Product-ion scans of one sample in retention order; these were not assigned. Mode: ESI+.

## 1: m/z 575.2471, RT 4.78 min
msms = [(365.1520, 920), (338.1215, 2140), (337.1186, 10000), (262.1244, 771), (261.1205, 5684), (259.1045, 818)]

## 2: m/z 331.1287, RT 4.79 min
msms = [(331.1284, 1140), (150.0691, 1097), (149.0659, 10000), (105.0377, 3176)]

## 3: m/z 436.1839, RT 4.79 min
msms = [(436.1834, 10000), (433.2680, 871), (378.1791, 1116), (377.1706, 3824), (317.1483, 2080), (245.1473, 1011), (236.1465, 1185), (235.1421, 5655), (227.1383, 1011), (176.1211, 743), (175.1186, 3187), (157.1084, 718), (133.1065, 1198), (131.0915, 756)]

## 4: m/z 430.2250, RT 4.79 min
msms = [(245.1472, 2812), (235.1424, 3926), (227.1373, 3586), (215.0303, 1394), (189.1205, 1046), (175.1196, 3147), (171.1064, 984), (150.0677, 826), (149.0660, 10000), (133.1066, 883), (131.0904, 908), (125.1000, 1404), (105.0376, 1633), (97.1054, 1600)]

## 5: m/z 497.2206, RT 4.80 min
msms = [(497.2169, 1078), (437.1970, 789), (377.1712, 551), (262.1226, 1013), (261.1200, 8574), (260.1075, 1527), (259.1043, 10000)]

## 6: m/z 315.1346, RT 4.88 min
msms = [(253.0943, 1033), (210.0707, 556), (209.0678, 3516), (181.0715, 437), (153.0755, 876), (150.0688, 942), (149.0655, 10000), (106.0416, 404), (105.0380, 3875)]

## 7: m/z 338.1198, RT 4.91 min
msms = [(338.1206, 10000), (285.0741, 3548), (267.0669, 2351), (245.0762, 2030), (217.0902, 1858), (215.0307, 8289), (197.0183, 7392), (187.1564, 2308), (179.0108, 2180), (153.0938, 2756), (151.1163, 2222), (150.9896, 3140), (105.0362, 4831), (95.0538, 2200)]

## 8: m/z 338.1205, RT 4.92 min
msms = [(338.1188, 10000), (294.2093, 2691), (253.0251, 2495), (215.0291, 5821), (197.0192, 3765), (179.0059, 2780), (163.0294, 1816), (155.1113, 2101), (153.0965, 4376), (135.1225, 1904), (105.0377, 7396), (95.0880, 2145), (95.0557, 2079), (81.0728, 1838)]

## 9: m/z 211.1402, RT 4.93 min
msms = [(149.0653, 4700), (105.0378, 10000), (95.0517, 1132), (77.0423, 555)]

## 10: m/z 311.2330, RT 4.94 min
msms = [(293.2208, 1004), (215.0316, 1055), (197.0191, 807), (149.0996, 652), (149.0653, 10000), (145.1042, 507), (139.1191, 616), (135.1229, 779), (133.1058, 692), (131.0903, 516), (105.0377, 4541), (97.1045, 892), (91.0555, 564), (81.0741, 567)]

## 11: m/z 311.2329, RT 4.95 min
msms = [(293.2207, 1052), (235.0951, 746), (215.0313, 1082), (197.0228, 709), (149.0658, 10000), (139.1175, 626), (137.1005, 618), (133.1063, 842), (109.1053, 778), (105.0735, 722), (105.0379, 4395), (97.1040, 511), (95.0516, 509), (81.0732, 908)]

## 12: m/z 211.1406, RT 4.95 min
msms = [(150.0687, 413), (149.0654, 5576), (106.0404, 1036), (105.0379, 10000), (95.0522, 967), (77.0422, 421)]

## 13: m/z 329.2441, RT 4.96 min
msms = [(293.2219, 1049), (193.1305, 420), (173.1239, 421), (157.1279, 1467), (155.1149, 740), (151.1180, 495), (149.0656, 10000), (139.1171, 1078), (121.1051, 491), (109.1054, 1091), (107.0900, 692), (105.0378, 3252), (97.1043, 402), (93.0735, 409)]

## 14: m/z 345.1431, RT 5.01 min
msms = [(345.1425, 628), (215.0287, 489), (179.0777, 1350), (164.0863, 987), (163.0807, 8374), (155.1119, 503), (149.0638, 872), (135.0485, 892), (106.0407, 696), (105.0374, 10000)]

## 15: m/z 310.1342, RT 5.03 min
msms = [(184.9725, 1022), (168.9584, 573), (166.9621, 10000), (118.0363, 2346), (116.0206, 3440), (100.0245, 1270), (71.0162, 1586)]

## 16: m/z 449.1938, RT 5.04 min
msms = [(449.1932, 10000), (447.2844, 441), (447.2527, 353), (334.1094, 385), (333.1049, 1508), (285.0733, 246), (247.0939, 272), (227.1360, 266), (217.0826, 244), (215.0294, 362), (193.1272, 272), (163.0800, 462), (149.0653, 383), (105.0376, 640)]

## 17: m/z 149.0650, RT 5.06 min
msms = [(149.0651, 1124), (106.0410, 1133), (105.0385, 10000), (95.0524, 3159), (77.0425, 2061)]

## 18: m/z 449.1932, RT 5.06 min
msms = [(449.1930, 10000), (447.2846, 293), (447.2527, 314), (334.1092, 339), (333.1048, 2913), (261.1180, 170), (259.1622, 160), (245.1467, 198), (233.0877, 364), (227.1368, 228), (215.0280, 190), (189.1177, 148), (149.0645, 284), (105.0376, 151)]

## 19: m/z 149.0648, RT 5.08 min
msms = [(149.0648, 1175), (106.0441, 658), (105.0392, 10000), (95.0529, 3757), (78.0455, 475), (77.0413, 2422)]

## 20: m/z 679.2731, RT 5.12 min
msms = [(366.1507, 2274), (365.1475, 10000), (353.1135, 2693), (338.1192, 1283), (337.1163, 4968)]

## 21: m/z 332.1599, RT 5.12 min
msms = [(166.0645, 479), (165.0600, 3701), (150.0679, 1112), (149.0644, 10000), (122.0355, 414), (121.0326, 3455), (105.0370, 2700)]

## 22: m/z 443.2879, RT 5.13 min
msms = [(233.0846, 1037), (227.1319, 553), (193.0922, 464), (193.0592, 469), (163.0810, 1444), (149.0649, 10000), (149.0285, 2041), (133.0698, 961), (105.0370, 2610)]

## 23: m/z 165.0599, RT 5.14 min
msms = [(165.0583, 1155), (122.0379, 475), (121.0326, 10000), (105.0394, 2345), (95.0525, 1046)]

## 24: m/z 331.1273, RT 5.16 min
msms = [(166.0626, 858), (165.0598, 9355), (150.0679, 851), (149.0645, 10000), (122.0353, 662), (121.0325, 8774), (105.0368, 2983)]

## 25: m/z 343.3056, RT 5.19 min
msms = [(241.2428, 1530), (240.2395, 10000), (183.1801, 541), (163.0803, 842), (105.0367, 1011)]

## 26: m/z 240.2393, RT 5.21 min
msms = [(240.2391, 1498), (163.0811, 1854), (106.0408, 1104), (105.0376, 10000), (95.0521, 612)]

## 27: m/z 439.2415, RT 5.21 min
msms = [(439.2439, 10000), (437.2951, 1373), (437.2597, 2080), (436.2868, 2267), (334.1060, 547), (233.0825, 1193), (215.0283, 1120), (184.0810, 760), (179.0079, 700), (163.0844, 660), (151.1156, 547), (149.0640, 2600), (105.0364, 1166)]

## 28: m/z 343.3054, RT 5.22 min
msms = [(241.2425, 1235), (240.2393, 10000), (183.1797, 563), (163.0798, 1851), (105.0370, 2642)]

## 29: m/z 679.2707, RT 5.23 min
msms = [(366.1496, 1205), (365.1468, 6577), (354.1129, 1206), (353.1096, 10000), (338.1184, 685), (337.1145, 3303), (335.2287, 641)]

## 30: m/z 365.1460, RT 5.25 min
msms = [(365.1458, 10000), (363.2276, 706), (363.2003, 517), (285.0714, 895), (249.0558, 617), (243.1019, 920), (221.1195, 561), (215.0274, 1260), (197.0180, 857), (149.0627, 2148), (109.0686, 586), (105.0372, 3105), (95.0865, 485), (95.0514, 573)]

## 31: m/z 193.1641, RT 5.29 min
msms = [(175.1539, 859), (136.1245, 978), (135.1206, 10000), (135.0490, 1398), (133.1034, 925), (119.0885, 2496), (107.0891, 6455), (107.0515, 717), (105.0731, 2822), (105.0478, 1393), (93.0738, 6177), (91.0566, 3420), (81.0723, 599), (79.0591, 623)]

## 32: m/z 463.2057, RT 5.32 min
msms = [(463.2053, 10000), (461.2991, 652), (461.2677, 649), (348.1245, 206), (347.1216, 1139), (341.1676, 250), (261.1143, 468), (233.0824, 388), (221.1190, 206), (215.0291, 388), (149.1356, 208), (149.0632, 851), (135.1216, 206), (105.0349, 373)]

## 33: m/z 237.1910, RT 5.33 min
msms = [(163.0812, 2057), (151.1156, 671), (133.1045, 1183), (109.1060, 502), (109.0679, 684), (105.0735, 583), (105.0366, 10000), (95.0517, 616), (93.0732, 453), (91.0566, 446), (81.0733, 884), (79.0583, 486)]

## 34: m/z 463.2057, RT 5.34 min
msms = [(463.2060, 10000), (461.2791, 180), (461.2231, 136), (348.1252, 472), (347.1187, 1714), (271.1177, 141), (261.1139, 173), (249.1109, 142), (233.0827, 367), (215.0251, 122), (203.0643, 107), (150.0672, 105), (149.0641, 284), (105.0368, 268)]

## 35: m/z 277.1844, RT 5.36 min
msms = [(277.1850, 10000), (275.2849, 1401), (274.2787, 393), (257.2708, 413), (215.0274, 387), (197.0148, 370), (149.1385, 225), (133.1029, 248), (121.1046, 259), (107.0879, 385), (95.0891, 268), (93.0726, 459)]

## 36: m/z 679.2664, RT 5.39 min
msms = [(366.1486, 2006), (365.1458, 10000), (338.1178, 946), (337.1134, 5190)]

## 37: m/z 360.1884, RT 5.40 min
msms = [(219.0642, 690), (215.0288, 703), (164.0826, 768), (163.0796, 10000), (125.0984, 665), (105.0367, 7085)]

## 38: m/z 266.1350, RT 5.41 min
msms = [(237.0710, 9028), (221.0743, 1622), (219.0594, 10000), (209.0014, 3054), (201.0473, 3784), (167.0619, 2822), (162.9964, 2125), (149.0520, 3035), (147.0002, 1956), (144.9842, 2369), (128.9886, 2231), (126.9731, 1984), (114.0106, 2822), (110.9780, 1664)]

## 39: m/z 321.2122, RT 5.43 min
msms = [(321.2115, 10000), (319.2318, 2083), (319.1945, 1919), (221.0836, 1034), (219.0591, 1027), (215.0284, 1440), (201.0467, 749), (197.0197, 820), (178.0940, 627), (161.1379, 571), (149.0634, 627), (135.0891, 692), (107.0891, 842), (105.0366, 1869)]

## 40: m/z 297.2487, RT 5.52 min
msms = [(215.0274, 2441), (197.0167, 1132), (179.0071, 757), (159.1201, 734), (149.1338, 800), (135.1199, 861), (134.0710, 1213), (133.0677, 10000), (121.1044, 1754), (107.0894, 1827), (105.0360, 1155), (95.0883, 773), (93.0733, 761), (81.0721, 753)]

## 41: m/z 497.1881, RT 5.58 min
msms = [(497.1871, 10000), (381.1042, 526), (303.0378, 475), (285.0723, 670), (283.1842, 319), (277.0721, 511), (267.0598, 667), (261.1138, 3669), (233.0852, 844), (215.0294, 319), (149.0623, 413), (133.0997, 325), (125.0991, 357), (105.0351, 316)]

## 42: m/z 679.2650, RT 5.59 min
msms = [(366.1471, 2194), (365.1432, 10000), (338.1145, 983), (337.1110, 5000)]

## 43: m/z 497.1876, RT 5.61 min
msms = [(497.1876, 10000), (381.0988, 583), (303.0384, 238), (285.0710, 605), (277.0724, 573), (261.1145, 2874), (233.0831, 473), (215.0270, 433), (197.0139, 253), (163.0805, 268), (149.0635, 275), (133.0907, 310), (129.0558, 308), (89.0634, 293)]

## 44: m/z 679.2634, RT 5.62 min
msms = [(367.1487, 447), (366.1446, 2310), (365.1429, 10000), (338.1143, 903), (337.1108, 7065), (335.2233, 490)]

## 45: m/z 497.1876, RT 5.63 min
msms = [(497.1874, 10000), (495.2075, 111), (382.1041, 332), (381.1009, 1055), (305.1050, 261), (285.0699, 294), (262.1206, 203), (261.1150, 983), (234.0847, 156), (233.0817, 1063), (157.0876, 121), (149.0626, 79), (133.0881, 79), (105.0353, 176)]

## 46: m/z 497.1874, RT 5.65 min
msms = [(497.1866, 10000), (382.1036, 224), (381.1011, 1143), (305.1045, 261), (285.0676, 292), (267.0641, 159), (261.1149, 1149), (234.0845, 209), (233.0817, 1055), (215.0271, 238), (179.0057, 144), (157.0846, 139), (149.0639, 227), (105.0357, 209)]

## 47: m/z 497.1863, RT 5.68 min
msms = [(497.1863, 10000), (382.1050, 610), (381.1013, 3235), (261.1139, 279), (234.0866, 506), (233.0826, 3337), (149.0628, 142)]

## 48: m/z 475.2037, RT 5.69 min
msms = [(473.3048, 409), (193.0887, 426), (163.0773, 817), (150.0657, 1029), (149.0626, 10000), (105.0356, 2527)]

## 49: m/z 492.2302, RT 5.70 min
msms = [(489.3311, 645), (381.1012, 3987), (277.0738, 809), (233.0822, 3250), (215.0280, 475), (193.0886, 968), (163.0770, 1104), (150.0672, 1252), (149.0625, 10000), (149.0282, 630), (105.0362, 1866)]

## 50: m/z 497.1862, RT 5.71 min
msms = [(497.1856, 10000), (382.1031, 458), (381.0999, 2002), (375.1483, 194), (285.0697, 135), (278.0774, 267), (277.0734, 1833), (261.1135, 518), (234.0837, 349), (233.0824, 2294), (163.0803, 146), (161.0413, 132), (129.0542, 618), (105.0350, 163)]

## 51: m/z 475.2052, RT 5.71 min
msms = [(473.3188, 1203), (415.1930, 2386), (361.1319, 1337), (356.1819, 950), (355.1711, 1559), (261.1154, 792), (257.1041, 1312), (164.0806, 1664), (163.0784, 7173), (161.0415, 1371), (150.0652, 1010), (149.0631, 10000), (149.0265, 2583), (105.0355, 3618)]

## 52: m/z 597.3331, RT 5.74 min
msms = [(597.3341, 10000), (595.3547, 2722), (437.2237, 1201), (410.2348, 489), (409.2221, 2617), (409.1607, 363), (409.0613, 437), (408.0649, 462), (407.0641, 1292), (365.1474, 437), (337.1146, 558), (227.1312, 1104), (211.0969, 904), (149.0626, 353)]

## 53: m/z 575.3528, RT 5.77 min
msms = [(387.2448, 724), (369.2310, 651), (366.1439, 660), (365.1409, 2603), (338.1125, 1969), (337.1100, 10000), (262.1153, 1025), (261.1143, 5566), (245.1420, 872), (227.1304, 1675), (189.1152, 1267), (171.1052, 804), (125.0991, 1107), (97.1036, 569)]

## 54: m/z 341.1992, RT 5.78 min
msms = [(341.1967, 1376), (197.0140, 423), (164.0816, 432), (163.0781, 9731), (149.0616, 460), (106.0404, 688), (105.0356, 10000)]

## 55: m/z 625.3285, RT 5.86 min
msms = [(625.3290, 643), (623.0389, 2389), (622.0358, 10000), (558.0232, 452), (540.0130, 1085), (477.9954, 413)]

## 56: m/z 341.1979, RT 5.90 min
msms = [(341.1966, 4480), (285.1339, 457), (215.0275, 468), (164.0797, 873), (163.0778, 10000), (149.0599, 520), (106.0376, 873), (105.0349, 9932)]

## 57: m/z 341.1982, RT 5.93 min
msms = [(341.1971, 7617), (285.1346, 978), (215.0250, 539), (164.0815, 652), (163.0780, 9150), (149.0617, 662), (106.0390, 820), (105.0350, 10000)]

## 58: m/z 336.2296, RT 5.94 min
msms = [(336.2289, 10000), (294.2466, 5918), (285.0688, 3613), (247.0890, 3193), (215.0262, 7131), (203.1114, 2575), (197.0166, 5594), (151.0699, 4010), (150.0656, 3962), (149.0619, 4580), (119.0835, 2599), (109.1031, 2847), (106.0367, 3118), (105.0349, 7425)]

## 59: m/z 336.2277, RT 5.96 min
msms = [(336.2271, 7562), (334.2109, 4081), (294.2522, 7004), (215.0263, 7042), (197.0126, 6283), (151.0676, 4521), (150.0651, 3642), (149.0616, 10000), (106.0375, 4721), (105.0339, 8767)]

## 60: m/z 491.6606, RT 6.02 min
msms = [(476.1144, 838), (475.1108, 2896), (389.0943, 930), (371.0836, 1351), (335.1028, 1272), (334.0996, 10000), (285.0676, 935), (267.0566, 652), (215.0246, 1170), (197.0141, 717), (179.0033, 414), (150.0645, 723), (149.0612, 6289), (105.0347, 4202)]

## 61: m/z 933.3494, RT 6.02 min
msms = [(637.2403, 1124), (621.2318, 1077), (620.2336, 3542), (619.2302, 10000), (469.0513, 864)]

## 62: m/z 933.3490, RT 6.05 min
msms = [(638.2441, 410), (637.2402, 1121), (621.2324, 1080), (620.2330, 3452), (619.2299, 10000), (469.0506, 848)]

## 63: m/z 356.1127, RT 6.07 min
msms = [(311.0833, 489), (285.0670, 405), (215.0244, 1073), (197.0143, 640), (149.0612, 10000), (105.0348, 4402)]

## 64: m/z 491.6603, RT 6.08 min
msms = [(476.1137, 941), (475.1109, 2847), (389.0934, 941), (371.0836, 1201), (335.1024, 1166), (334.0993, 10000), (285.0672, 1001), (267.0562, 686), (215.0248, 1144), (197.0137, 684), (150.0645, 667), (149.0612, 6245), (105.0346, 4097)]

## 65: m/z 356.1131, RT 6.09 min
msms = [(311.0831, 430), (285.0648, 490), (215.0244, 1180), (197.0149, 708), (149.0610, 10000), (105.0348, 4707)]

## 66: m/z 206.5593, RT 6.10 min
msms = [(202.0199, 504), (197.0146, 7529), (180.0089, 413), (179.0032, 4180), (168.9956, 1326), (160.9907, 1307), (150.9860, 1761), (117.0021, 948), (105.0357, 10000), (95.0507, 2136), (77.0406, 1238), (56.9665, 547)]

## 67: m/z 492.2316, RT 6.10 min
msms = [(476.1153, 705), (475.1109, 3003), (389.0949, 994), (371.0844, 1313), (335.1027, 1129), (334.0997, 10000), (285.0670, 991), (267.0566, 544), (215.0245, 1176), (197.0142, 701), (150.0647, 675), (149.0612, 6304), (105.0346, 4053)]

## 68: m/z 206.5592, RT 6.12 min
msms = [(197.0138, 6128), (179.0030, 3076), (168.9963, 1583), (160.9923, 1311), (150.9842, 2050), (105.0352, 10000), (95.0507, 1398), (77.0396, 1193)]

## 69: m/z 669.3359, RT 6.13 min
msms = [(669.3367, 1566), (392.2439, 550), (391.2395, 3552), (374.2331, 1998), (373.2296, 10000), (371.2136, 523), (355.2189, 1261), (353.0819, 962), (337.1064, 504), (149.0621, 693)]

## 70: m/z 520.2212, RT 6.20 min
msms = [(193.0878, 801), (185.0778, 586), (184.0746, 7808), (150.0644, 947), (149.0608, 10000), (105.0342, 1115)]

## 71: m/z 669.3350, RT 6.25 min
msms = [(669.3332, 1973), (392.2410, 829), (391.2382, 3767), (374.2325, 1769), (373.2277, 10000), (371.2101, 1389), (369.2005, 569), (356.2212, 515), (355.2168, 2180), (353.1589, 800), (353.0804, 569), (338.1091, 1010), (337.1062, 4712)]

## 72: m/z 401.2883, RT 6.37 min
msms = [(401.2884, 10000), (399.3144, 93), (399.0829, 53), (346.1483, 57), (345.1459, 475), (289.0800, 132), (285.0641, 85), (271.0691, 125), (215.0260, 104), (197.0139, 118), (163.0774, 88), (149.0609, 338), (119.0501, 60), (105.0336, 173)]

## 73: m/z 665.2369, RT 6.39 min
msms = [(352.1237, 2185), (351.1208, 10000), (338.1089, 1527), (337.1053, 8130)]

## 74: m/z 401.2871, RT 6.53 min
msms = [(401.2864, 10000), (399.3095, 349), (371.0832, 180), (298.3022, 174), (297.2985, 715), (296.2954, 3232), (285.0655, 267), (267.0544, 412), (215.0224, 421), (197.0142, 260), (179.0004, 200), (163.0731, 269), (149.0605, 862), (105.0345, 668)]

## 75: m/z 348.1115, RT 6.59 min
msms = [(215.0217, 3167), (197.0125, 2361), (178.9997, 1081), (166.0820, 836), (165.0798, 1796), (164.0767, 831), (163.0744, 2993), (149.0595, 2607), (136.0524, 941), (124.1108, 671), (107.0373, 593), (106.0368, 3381), (105.0332, 10000)]

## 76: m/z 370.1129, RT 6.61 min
msms = [(253.0160, 1938), (212.9858, 443), (209.0252, 993), (163.0755, 4102), (150.9846, 617), (106.0372, 745), (105.0336, 10000), (95.0489, 437)]

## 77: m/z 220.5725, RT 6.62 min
msms = [(216.0262, 850), (215.0222, 9370), (212.9829, 977), (209.0265, 679), (197.0121, 5947), (179.0011, 3708), (168.9943, 2891), (160.9893, 1448), (150.9840, 5537), (148.9893, 637), (106.0384, 709), (105.0343, 10000), (95.0486, 2034), (77.0397, 961)]

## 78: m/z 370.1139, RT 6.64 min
msms = [(357.0397, 918), (327.1588, 537), (253.0113, 1036), (209.0239, 843), (197.0112, 462), (164.0809, 521), (163.0752, 4390), (150.9813, 1197), (106.0376, 746), (105.0337, 10000)]

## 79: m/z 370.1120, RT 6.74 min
msms = [(253.0146, 1029), (209.0253, 468), (164.0786, 419), (163.0748, 4043), (106.0364, 764), (105.0333, 10000)]

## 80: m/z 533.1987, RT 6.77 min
msms = [(522.1492, 919), (521.1460, 2856), (504.1384, 2483), (503.1360, 7524), (400.1134, 1231), (399.1099, 5264), (381.1003, 1392), (363.1295, 875), (362.1264, 7129), (301.1084, 2778), (215.0217, 1274), (164.0784, 1178), (163.0750, 10000), (105.0333, 8740)]

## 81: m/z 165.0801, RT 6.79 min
msms = [(106.0380, 1467), (105.0349, 10000), (95.0490, 3723), (77.0389, 2590)]

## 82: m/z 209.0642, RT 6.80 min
msms = [(198.0121, 541), (197.0106, 4058), (179.0008, 2581), (160.9912, 1544), (149.0597, 2927), (106.0364, 1036), (105.0339, 10000), (95.0479, 2092), (77.0403, 1744)]

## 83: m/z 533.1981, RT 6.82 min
msms = [(522.1484, 1192), (521.1448, 3643), (504.1377, 2908), (503.1349, 9453), (400.1125, 1450), (399.1095, 5830), (381.0992, 1428), (362.1260, 8442), (319.0472, 1157), (301.1082, 3557), (215.0216, 1317), (164.0778, 1179), (163.0748, 10000), (105.0331, 8110)]

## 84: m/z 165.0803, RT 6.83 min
msms = [(106.0377, 1475), (105.0348, 10000), (95.0489, 3357), (77.0391, 2411)]

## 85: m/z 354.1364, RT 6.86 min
msms = [(337.2039, 570), (303.0727, 559), (199.0420, 494), (163.0756, 2063), (149.0599, 1059), (106.0357, 1207), (105.0335, 10000)]

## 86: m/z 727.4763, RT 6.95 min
msms = [(725.4565, 3231), (724.9531, 6085), (724.4515, 6888), (451.2446, 2194), (407.2171, 2004), (291.2412, 4541), (247.2139, 6193), (177.1181, 5129), (166.0965, 2242), (144.0822, 2061), (133.0904, 10000), (124.0850, 1796), (121.0688, 3246), (89.0631, 5839)]

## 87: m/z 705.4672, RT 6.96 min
msms = [(703.4424, 1503), (702.9400, 2691), (702.4372, 3956), (366.1517, 1832), (365.1479, 10000), (291.2410, 2151), (247.2134, 2971), (177.1183, 2440), (144.0820, 937), (133.0905, 4819), (124.0853, 949), (121.0689, 1468), (102.0712, 923), (89.0632, 2390)]

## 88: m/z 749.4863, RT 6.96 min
msms = [(747.4716, 3704), (746.9682, 7257), (746.4642, 7949), (451.2446, 2515), (407.2161, 2140), (291.2413, 5034), (247.2135, 5645), (177.1185, 4866), (166.0963, 2812), (165.0966, 2030), (144.0820, 2545), (133.0906, 10000), (121.0693, 2293), (89.0630, 4880)]

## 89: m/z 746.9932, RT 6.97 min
msms = [(495.2717, 1427), (451.2446, 2063), (407.2170, 1704), (291.2413, 4722), (247.2134, 5337), (221.1452, 1680), (188.1103, 1520), (177.1181, 5278), (166.0957, 2192), (165.0966, 1682), (144.0821, 2534), (133.0904, 10000), (121.0686, 2208), (89.0629, 5376)]

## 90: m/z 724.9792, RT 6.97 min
msms = [(451.2452, 1852), (407.2161, 1851), (291.2412, 5181), (247.2138, 6182), (221.1463, 1504), (177.1183, 5298), (166.0957, 2229), (165.0964, 2025), (147.0852, 1504), (144.0822, 2307), (133.0903, 10000), (124.0848, 1478), (121.0688, 2637), (89.0633, 5010)]

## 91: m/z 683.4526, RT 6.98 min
msms = [(681.4338, 3905), (680.9318, 7130), (680.4294, 10000), (451.2493, 2421), (407.2218, 1960), (291.2443, 3947), (247.2167, 6102), (177.1198, 4789), (166.0980, 1954), (165.0985, 2067), (144.0831, 2146), (133.0916, 9275), (121.0703, 3581), (89.0638, 5190)]

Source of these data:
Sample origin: Homo sapiens
Mass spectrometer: maXis
Preparation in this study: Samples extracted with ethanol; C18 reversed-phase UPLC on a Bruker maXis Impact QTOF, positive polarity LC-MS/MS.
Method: C18 RP-UPLC maXis Impact positive mode
Material: oral cavity swab
Clinical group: healthy late preterm infant
Repository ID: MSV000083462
